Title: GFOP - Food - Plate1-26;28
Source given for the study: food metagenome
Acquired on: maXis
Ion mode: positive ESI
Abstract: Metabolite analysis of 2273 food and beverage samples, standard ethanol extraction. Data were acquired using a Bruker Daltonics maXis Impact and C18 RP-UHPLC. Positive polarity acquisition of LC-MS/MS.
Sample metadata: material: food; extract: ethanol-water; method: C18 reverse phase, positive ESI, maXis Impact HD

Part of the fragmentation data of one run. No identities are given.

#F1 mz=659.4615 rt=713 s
283.2662 10
284.2689 5
495.2709 3
659.4611 100

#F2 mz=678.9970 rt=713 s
283.2660 100
284.2660 27
551.3371 17
607.4015 30
608.4039 18
663.4620 16
664.4653 14
677.4300 23

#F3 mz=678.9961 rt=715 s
283.2654 100
284.2679 23
438.2937 11
495.2670 26
675.5035 13
677.4189 29
677.4705 16

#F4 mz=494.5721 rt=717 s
270.3222 3
492.5626 4
494.5734 100

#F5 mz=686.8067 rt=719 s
283.2617 4
380.2533 4
468.3202 3
496.3311 7
563.3768 3
615.5032 23
616.5022 16
684.4525 5
686.8033 100

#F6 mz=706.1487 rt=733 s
467.3133 9
641.5162 7
706.1534 100

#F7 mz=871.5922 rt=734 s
283.2646 9
311.2971 17
806.5746 4
871.5931 100

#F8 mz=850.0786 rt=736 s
146.9823 2
283.2639 12
284.2690 3
311.2949 10
312.3010 2
721.4885 2
780.5546 9
781.5614 5
848.5690 3
850.0795 100

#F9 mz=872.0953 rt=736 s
283.2654 11
311.2985 12
312.2973 5
872.0942 100

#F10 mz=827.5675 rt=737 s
133.0851 1
283.2644 9
284.2633 3
311.2958 12
312.3006 3
827.5662 100

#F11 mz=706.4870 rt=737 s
679.4597 4
703.5633 5
706.4860 100

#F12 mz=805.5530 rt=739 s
146.9826 7
184.0739 2
283.2661 11
311.2974 8
312.2988 3
601.5236 2
623.5123 6
624.5138 3
747.5056 8
748.4914 2
749.4949 2
803.2231 2
803.5692 2
805.5544 100

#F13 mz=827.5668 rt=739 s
283.2661 14
284.2682 2
311.2972 11
312.3050 2
827.5672 100

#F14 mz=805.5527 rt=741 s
146.9819 8
283.2651 9
284.2684 2
311.2942 10
312.3003 3
601.5179 2
602.5221 2
623.5056 7
624.5095 2
747.5056 6
748.5001 3
802.8853 3
803.5551 2
805.5516 100

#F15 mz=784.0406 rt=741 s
146.9828 14
184.0741 56
283.2631 9
311.2941 13
575.5062 6
576.5084 3
597.4865 8
598.4918 7
721.4820 10
722.4919 5
780.5582 14
781.5609 9
784.0427 100

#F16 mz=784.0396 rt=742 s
146.9823 15
184.0743 54
185.0748 2
283.2644 8
311.2954 10
575.5081 4
597.4906 7
598.4946 5
721.4793 6
722.4878 5
729.4955 3
780.5612 9
781.5593 7
784.0399 100

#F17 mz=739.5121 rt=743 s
164.0084 4
184.0753 7
283.2654 7
311.2958 8
599.5073 3
603.5387 33
604.5372 3
737.5229 4
739.5118 100

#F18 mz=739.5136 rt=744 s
184.0735 3
283.2664 8
306.2842 1
311.2958 10
312.3019 1
603.5374 16
604.5433 1
693.4802 1
737.5175 2
739.5123 100

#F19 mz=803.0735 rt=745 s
146.9829 100
283.2650 83
284.2668 47
311.2939 93
312.3000 29
601.5319 35
623.5104 55
624.5146 46
747.5013 74
748.5117 30
800.4899 21
800.5522 19

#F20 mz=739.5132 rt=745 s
164.0090 1
283.2635 9
284.2673 1
311.2970 7
312.2975 1
603.5405 8
604.5411 1
668.5337 1
736.5247 1
737.5026 1
739.5120 100

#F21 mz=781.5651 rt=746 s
146.9820 38
184.0741 100
283.2629 21
311.2973 25
312.3014 7
575.5055 19
576.5093 8
597.4897 29
598.4896 10
599.4963 5
721.4816 33
722.4916 11
723.4927 5
781.5602 24

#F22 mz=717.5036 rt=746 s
283.2650 6
284.2729 2
311.2961 6
312.2991 2
337.2717 4
338.2835 2
717.4999 100

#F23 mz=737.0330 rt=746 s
184.0748 11
283.2644 95
284.2681 16
311.2958 100
312.3007 21
667.5306 23
668.5301 12
735.4540 11

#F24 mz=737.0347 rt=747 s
239.2398 9
283.2643 77
284.2696 16
311.2955 100
312.2970 26
667.5258 17
735.4355 10

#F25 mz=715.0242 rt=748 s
283.2634 84
284.2716 15
311.2953 100
312.3051 28
337.2775 14
711.4328 20
713.4642 13

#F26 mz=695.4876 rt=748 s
283.2618 12
284.2680 4
311.2957 11
695.4859 100

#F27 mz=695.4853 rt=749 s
283.2657 7
311.2935 4
693.4913 2
695.4880 100

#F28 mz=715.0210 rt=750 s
239.2381 12
283.2647 96
284.2706 19
311.2946 100
337.2766 19

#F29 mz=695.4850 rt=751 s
283.2617 5
311.2958 6
312.2978 2
695.4857 100

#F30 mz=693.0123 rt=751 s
283.2649 100
284.2659 20
311.2962 97

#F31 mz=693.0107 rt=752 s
109.1044 17
283.2662 61
284.2663 42
311.2956 100
312.2968 20

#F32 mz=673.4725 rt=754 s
283.2647 6
311.2934 7
673.4713 100

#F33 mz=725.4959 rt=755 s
184.0744 9
695.4827 9
696.0008 9
725.4953 100

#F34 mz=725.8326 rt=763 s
184.0734 6
409.2659 4
496.3269 5
525.3502 4
685.4424 6
725.8333 100

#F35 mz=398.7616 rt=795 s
115.9620 9
116.9705 8
124.9992 8
133.9717 10
163.0150 17
184.0724 9
216.9786 5
313.2042 9
319.1925 21
320.1978 6
331.2178 18
337.2038 100
338.2087 21
355.2160 16
